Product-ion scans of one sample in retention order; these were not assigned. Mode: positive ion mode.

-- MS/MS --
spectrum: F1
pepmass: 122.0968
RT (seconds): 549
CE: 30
#Ion m/z	Rel. Int.
122.097	100
107.073	1

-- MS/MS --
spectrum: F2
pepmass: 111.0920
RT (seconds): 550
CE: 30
#Ion m/z	Rel. Int.
111.092	100
70.065	22

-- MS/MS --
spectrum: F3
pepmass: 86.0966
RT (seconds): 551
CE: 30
#Ion m/z	Rel. Int.
86.097	100
69.070	8

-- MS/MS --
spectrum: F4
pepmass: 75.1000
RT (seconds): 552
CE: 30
#Ion m/z	Rel. Int.
75.100	100

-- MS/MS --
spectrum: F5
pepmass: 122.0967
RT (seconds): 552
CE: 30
#Ion m/z	Rel. Int.
122.097	100
81.070	1

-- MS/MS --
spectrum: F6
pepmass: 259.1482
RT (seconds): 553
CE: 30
#Ion m/z	Rel. Int.
234.174	52
201.909	58
168.793	49
105.111	100
104.107	59
72.091	41

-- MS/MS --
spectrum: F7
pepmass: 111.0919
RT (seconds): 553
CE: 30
#Ion m/z	Rel. Int.
111.092	100
70.065	22

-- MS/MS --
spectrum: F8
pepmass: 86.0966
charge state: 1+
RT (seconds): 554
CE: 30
#Ion m/z	Rel. Int.
86.097	100
69.070	7

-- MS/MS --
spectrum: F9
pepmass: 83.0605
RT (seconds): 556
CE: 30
#Ion m/z	Rel. Int.
83.061	100
56.050	1

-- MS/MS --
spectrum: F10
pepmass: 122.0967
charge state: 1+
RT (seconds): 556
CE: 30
#Ion m/z	Rel. Int.
122.097	100
79.054	1

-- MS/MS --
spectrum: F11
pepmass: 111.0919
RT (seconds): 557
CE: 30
#Ion m/z	Rel. Int.
111.092	100
70.065	22

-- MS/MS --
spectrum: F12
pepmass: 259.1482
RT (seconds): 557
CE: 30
#Ion m/z	Rel. Int.
204.758	49
201.132	42
155.814	40
105.111	100
104.107	60

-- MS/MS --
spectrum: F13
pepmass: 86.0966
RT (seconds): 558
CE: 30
#Ion m/z	Rel. Int.
86.097	100
69.070	7

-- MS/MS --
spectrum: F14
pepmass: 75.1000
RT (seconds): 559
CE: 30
#Ion m/z	Rel. Int.
75.100	100

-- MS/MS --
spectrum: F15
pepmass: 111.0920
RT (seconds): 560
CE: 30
#Ion m/z	Rel. Int.
111.092	100
70.065	23

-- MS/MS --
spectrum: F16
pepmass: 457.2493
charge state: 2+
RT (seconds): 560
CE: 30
#Ion m/z	Rel. Int.
701.375	10
684.349	11
683.366	10
476.263	9
474.213	15
473.227	5
363.179	9
346.152	5
345.169	7
266.125	14
214.128	7
213.124	100
155.093	4
116.071	15
110.072	13
86.097	4
70.065	71

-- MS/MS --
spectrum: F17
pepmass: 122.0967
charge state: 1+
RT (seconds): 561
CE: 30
#Ion m/z	Rel. Int.
122.097	100
79.054	1

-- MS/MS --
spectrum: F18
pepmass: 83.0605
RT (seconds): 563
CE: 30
#Ion m/z	Rel. Int.
83.061	100
56.050	2

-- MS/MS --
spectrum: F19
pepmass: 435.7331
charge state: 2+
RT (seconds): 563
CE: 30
#Ion m/z	Rel. Int.
552.320	6
551.321	29
533.310	16
450.270	5
310.692	7
302.136	14
284.125	6
227.103	13
215.140	7
199.108	8
197.129	5
187.072	9
129.103	23
102.055	9
84.081	17
84.045	6
76.039	11
70.065	100

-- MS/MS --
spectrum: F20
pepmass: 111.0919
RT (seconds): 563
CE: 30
#Ion m/z	Rel. Int.
111.092	100
70.065	22

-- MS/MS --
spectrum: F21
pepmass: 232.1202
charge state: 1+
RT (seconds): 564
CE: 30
#Ion m/z	Rel. Int.
215.093	100
159.031	98
158.027	66
142.004	68
141.001	67
101.992	9

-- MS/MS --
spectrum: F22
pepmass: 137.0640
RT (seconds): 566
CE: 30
#Ion m/z	Rel. Int.
137.064	7
119.053	17
91.058	90
76.036	25
75.030	100

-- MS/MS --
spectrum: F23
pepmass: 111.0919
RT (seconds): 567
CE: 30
#Ion m/z	Rel. Int.
111.092	100
70.065	23

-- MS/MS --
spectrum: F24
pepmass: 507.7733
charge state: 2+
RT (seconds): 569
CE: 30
#Ion m/z	Rel. Int.
701.376	18
684.351	25
683.362	18
476.264	17
474.210	25
473.226	10
399.718	9
363.177	16
346.153	7
345.168	10
315.176	8
314.172	100
296.161	9
266.126	21
217.119	63
155.093	7
110.072	13
86.097	7

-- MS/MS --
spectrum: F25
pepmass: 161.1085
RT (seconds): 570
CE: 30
#Ion m/z	Rel. Int.
161.109	42
115.103	100
114.097	33
99.086	5
72.081	4

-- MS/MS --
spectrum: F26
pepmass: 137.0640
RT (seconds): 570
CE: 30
#Ion m/z	Rel. Int.
137.063	9
119.053	10
91.058	100
76.036	26
75.030	89

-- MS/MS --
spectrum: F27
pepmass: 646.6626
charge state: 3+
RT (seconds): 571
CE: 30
#Ion m/z	Rel. Int.
838.436	55
756.389	52
755.888	83
682.853	33
682.352	65
628.302	29
616.831	36
428.215	100
419.721	25
363.178	30
331.163	36
323.173	37
266.126	30
244.166	88
235.120	24
226.119	29
201.088	33
195.114	22

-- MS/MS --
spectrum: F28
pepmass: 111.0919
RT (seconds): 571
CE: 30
#Ion m/z	Rel. Int.
111.092	100
70.065	24

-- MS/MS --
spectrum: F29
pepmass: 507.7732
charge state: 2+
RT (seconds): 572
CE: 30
#Ion m/z	Rel. Int.
701.375	18
684.351	24
683.364	16
476.263	14
474.211	22
473.226	8
399.718	7
363.178	14
346.151	8
345.168	9
342.186	6
315.175	8
314.172	100
296.162	9
266.126	20
217.119	60
110.072	14
86.097	7

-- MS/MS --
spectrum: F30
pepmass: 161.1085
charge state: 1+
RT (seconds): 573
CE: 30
#Ion m/z	Rel. Int.
161.109	44
115.103	100
114.097	30

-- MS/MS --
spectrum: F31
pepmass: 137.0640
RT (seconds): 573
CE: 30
#Ion m/z	Rel. Int.
91.058	100
82.445	6
76.036	26
75.030	87

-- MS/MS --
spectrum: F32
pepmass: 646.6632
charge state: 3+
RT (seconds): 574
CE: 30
#Ion m/z	Rel. Int.
838.435	50
756.886	24
756.390	50
755.887	51
682.854	39
682.354	51
628.297	21
617.334	23
616.832	34
607.827	20
428.215	100
363.178	27
331.162	40
323.172	33
278.151	26
266.125	26
235.119	21
226.119	32

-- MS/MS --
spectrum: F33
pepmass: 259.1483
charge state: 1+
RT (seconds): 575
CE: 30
#Ion m/z	Rel. Int.
231.077	59
208.229	45
161.923	52
130.051	57
84.044	100
53.910	47

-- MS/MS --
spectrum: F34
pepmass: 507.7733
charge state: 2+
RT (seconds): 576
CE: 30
#Ion m/z	Rel. Int.
701.375	19
684.351	22
683.364	17
476.262	13
474.211	22
473.228	8
363.179	15
346.152	7
345.169	8
328.189	7
315.175	9
314.172	100
296.162	8
266.126	22
217.119	64
155.093	7
110.072	16
86.097	7

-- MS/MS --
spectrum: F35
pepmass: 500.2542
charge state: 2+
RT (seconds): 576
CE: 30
#Ion m/z	Rel. Int.
680.365	24
662.352	12
302.136	24
284.124	8
259.094	7
231.099	8
227.103	16
199.109	13
197.621	7
195.077	7
187.073	7
129.103	41
102.055	12
86.097	20
84.081	23
84.045	13
76.040	7
70.065	100

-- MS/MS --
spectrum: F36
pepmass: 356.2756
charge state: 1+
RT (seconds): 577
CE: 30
#Ion m/z	Rel. Int.
182.163	100
175.119	93
60.056	10

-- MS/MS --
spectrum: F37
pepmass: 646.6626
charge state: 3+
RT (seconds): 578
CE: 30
#Ion m/z	Rel. Int.
838.434	53
756.388	43
755.889	72
682.854	36
682.352	52
616.831	37
607.825	19
428.215	100
419.721	24
331.162	35
323.173	32
314.651	23
278.148	22
266.125	28
235.119	18
226.120	30
212.140	17
195.113	18

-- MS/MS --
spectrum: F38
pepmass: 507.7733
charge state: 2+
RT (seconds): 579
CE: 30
#Ion m/z	Rel. Int.
701.375	19
684.349	20
683.360	16
656.356	6
476.262	16
474.212	23
473.228	10
363.178	15
346.153	8
345.169	9
315.174	7
314.172	100
296.161	9
266.126	22
217.119	64
155.093	8
110.071	15
86.097	7

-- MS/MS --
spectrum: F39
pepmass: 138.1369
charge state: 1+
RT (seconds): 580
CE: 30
#Ion m/z	Rel. Int.
138.137	100
110.060	1
92.117	2
60.075	1

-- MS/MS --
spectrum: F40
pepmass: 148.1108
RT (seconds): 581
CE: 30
#Ion m/z	Rel. Int.
131.090	44
85.084	100
84.081	26

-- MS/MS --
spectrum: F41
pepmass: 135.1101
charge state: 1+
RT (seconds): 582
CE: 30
#Ion m/z	Rel. Int.
118.083	48
117.100	7
72.078	100

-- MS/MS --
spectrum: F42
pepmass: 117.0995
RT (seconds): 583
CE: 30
#Ion m/z	Rel. Int.
117.099	23
99.089	5
72.078	100
71.072	5

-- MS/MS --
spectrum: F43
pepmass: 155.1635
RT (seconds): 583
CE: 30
#Ion m/z	Rel. Int.
155.163	18
138.137	100
91.125	10
90.119	5

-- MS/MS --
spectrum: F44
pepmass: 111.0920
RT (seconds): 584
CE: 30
#Ion m/z	Rel. Int.
111.092	100
70.065	22

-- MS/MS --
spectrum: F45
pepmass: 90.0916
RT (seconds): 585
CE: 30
#Ion m/z	Rel. Int.
56.196	100

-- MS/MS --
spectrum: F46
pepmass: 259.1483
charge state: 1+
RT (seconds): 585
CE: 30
#Ion m/z	Rel. Int.
250.429	76
144.900	80
130.049	80
123.634	77
111.569	79
84.727	72
84.045	100
73.304	77
69.239	75

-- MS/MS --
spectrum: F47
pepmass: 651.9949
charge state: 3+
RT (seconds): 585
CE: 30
#Ion m/z	Rel. Int.
838.438	55
764.386	61
763.883	89
690.851	46
690.352	66
628.293	30
616.831	25
542.267	24
428.216	100
419.722	37
363.177	45
331.160	40
323.172	33
314.652	41
266.126	46
235.120	36
226.119	35
147.114	44

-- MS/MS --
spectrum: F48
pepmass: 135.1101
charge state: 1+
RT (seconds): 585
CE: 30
#Ion m/z	Rel. Int.
118.084	51
72.078	100

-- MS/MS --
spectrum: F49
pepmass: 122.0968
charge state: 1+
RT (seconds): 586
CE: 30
#Ion m/z	Rel. Int.
122.097	100
79.055	1

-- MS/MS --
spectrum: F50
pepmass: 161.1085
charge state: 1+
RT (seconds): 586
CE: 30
#Ion m/z	Rel. Int.
161.109	47
115.103	100
114.097	33
99.086	4

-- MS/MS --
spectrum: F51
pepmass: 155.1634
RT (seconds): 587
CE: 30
#Ion m/z	Rel. Int.
155.163	19
138.137	100
91.125	9

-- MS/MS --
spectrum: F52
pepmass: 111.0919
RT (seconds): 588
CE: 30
#Ion m/z	Rel. Int.
111.092	100
70.065	21

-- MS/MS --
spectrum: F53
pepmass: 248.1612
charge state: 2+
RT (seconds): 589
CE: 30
#Ion m/z	Rel. Int.
248.161	53
231.135	15
230.151	9
156.077	8
147.113	10
129.103	37
101.108	10
84.081	100
70.065	12

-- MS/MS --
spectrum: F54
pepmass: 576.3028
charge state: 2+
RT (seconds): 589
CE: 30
#Ion m/z	Rel. Int.
839.436	8
838.434	38
628.298	12
576.302	42
573.315	10
500.238	8
468.248	8
419.720	15
363.178	23
314.652	18
314.172	100
266.126	26
249.099	8
235.120	26
217.119	48
155.093	11
110.072	22
101.071	7

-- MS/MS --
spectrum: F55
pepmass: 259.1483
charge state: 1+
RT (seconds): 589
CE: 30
#Ion m/z	Rel. Int.
198.709	56
97.905	55
84.044	100
82.635	50
76.199	58
72.844	52

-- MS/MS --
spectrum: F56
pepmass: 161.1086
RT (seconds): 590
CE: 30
#Ion m/z	Rel. Int.
161.109	41
115.103	100
114.097	33

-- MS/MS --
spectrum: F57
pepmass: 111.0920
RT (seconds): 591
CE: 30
#Ion m/z	Rel. Int.
111.092	100
70.065	22

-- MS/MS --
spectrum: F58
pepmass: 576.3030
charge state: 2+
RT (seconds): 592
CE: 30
#Ion m/z	Rel. Int.
839.435	7
838.435	38
628.297	13
576.303	43
573.316	10
500.237	8
468.247	7
419.721	17
363.178	21
314.652	17
314.172	100
266.125	24
249.099	8
235.120	22
217.119	46
155.093	9
110.072	22
101.071	8

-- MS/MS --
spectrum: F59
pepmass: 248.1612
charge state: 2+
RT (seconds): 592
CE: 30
#Ion m/z	Rel. Int.
248.161	85
231.135	12
230.151	19
156.077	21
147.113	37
130.087	16
129.103	64
110.072	11
101.108	13
84.081	100
74.060	9
70.065	40

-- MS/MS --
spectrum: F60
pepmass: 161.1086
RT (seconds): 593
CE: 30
#Ion m/z	Rel. Int.
161.109	45
115.103	100
114.097	33
96.053	5

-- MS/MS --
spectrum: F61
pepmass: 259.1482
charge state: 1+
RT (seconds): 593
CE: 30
#Ion m/z	Rel. Int.
160.149	63
84.081	100
84.044	60
71.954	52

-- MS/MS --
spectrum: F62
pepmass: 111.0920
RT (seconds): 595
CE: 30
#Ion m/z	Rel. Int.
111.092	100
70.065	21

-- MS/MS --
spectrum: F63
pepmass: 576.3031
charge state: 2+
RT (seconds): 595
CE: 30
#Ion m/z	Rel. Int.
839.436	11
838.434	45
628.296	14
576.303	44
573.316	11
500.236	9
468.246	8
419.720	15
363.178	22
314.652	17
314.172	100
266.126	25
249.098	9
235.120	24
217.119	52
155.093	13
110.072	23
101.071	10

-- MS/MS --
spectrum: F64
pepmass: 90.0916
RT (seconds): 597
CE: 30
#Ion m/z	Rel. Int.
72.081	100

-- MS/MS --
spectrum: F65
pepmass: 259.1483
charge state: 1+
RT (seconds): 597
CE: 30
#Ion m/z	Rel. Int.
259.148	28
197.875	100
180.075	21
84.045	32

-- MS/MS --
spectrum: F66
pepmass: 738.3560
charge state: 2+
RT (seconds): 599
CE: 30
#Ion m/z	Rel. Int.
964.463	11
880.444	9
729.353	9
639.820	21
639.319	50
630.312	11
615.309	14
597.810	15
597.308	42
576.304	9
573.318	10
392.158	6
363.179	15
315.176	7
314.172	100
290.126	7
235.120	16
217.119	54

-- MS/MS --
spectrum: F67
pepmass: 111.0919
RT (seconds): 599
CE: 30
#Ion m/z	Rel. Int.
111.092	100
70.065	21

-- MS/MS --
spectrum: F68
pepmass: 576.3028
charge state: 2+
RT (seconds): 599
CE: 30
#Ion m/z	Rel. Int.
839.435	7
838.434	41
628.300	11
576.303	43
573.314	10
500.237	8
419.722	10
363.179	25
314.652	21
314.172	100
266.125	25
259.135	7
249.098	9
235.119	27
217.119	53
155.093	11
110.072	22
101.071	8

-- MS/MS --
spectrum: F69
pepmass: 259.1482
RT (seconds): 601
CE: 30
#Ion m/z	Rel. Int.
134.120	59
87.893	58
84.044	100
77.986	62

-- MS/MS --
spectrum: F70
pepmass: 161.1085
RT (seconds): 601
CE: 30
#Ion m/z	Rel. Int.
161.109	44
115.103	100
114.097	33
99.086	4
96.053	5

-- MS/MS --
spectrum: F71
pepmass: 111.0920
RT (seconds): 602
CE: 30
#Ion m/z	Rel. Int.
111.092	100
70.065	21

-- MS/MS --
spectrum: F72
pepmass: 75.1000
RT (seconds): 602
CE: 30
#Ion m/z	Rel. Int.
75.100	100

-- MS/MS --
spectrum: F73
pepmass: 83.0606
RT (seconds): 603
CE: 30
#Ion m/z	Rel. Int.
83.061	100
56.050	2

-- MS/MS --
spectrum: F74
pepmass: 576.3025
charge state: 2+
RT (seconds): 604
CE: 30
#Ion m/z	Rel. Int.
839.433	8
838.435	41
628.294	11
576.304	42
573.314	9
468.247	10
419.722	12
363.178	23
314.654	15
314.172	100
266.125	23
249.101	6
235.120	19
217.119	48
155.093	12
110.071	18
101.071	4

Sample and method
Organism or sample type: Homo sapiens
Mass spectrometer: Thermo Q Exactive Plus Orbitrap
Study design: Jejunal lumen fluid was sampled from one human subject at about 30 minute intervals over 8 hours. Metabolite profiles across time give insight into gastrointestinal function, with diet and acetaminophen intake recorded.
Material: jejunum lumen supernatant
Time: time point 17
Method: HILIC, positive mode
Sample: factor: Time point 17
Title: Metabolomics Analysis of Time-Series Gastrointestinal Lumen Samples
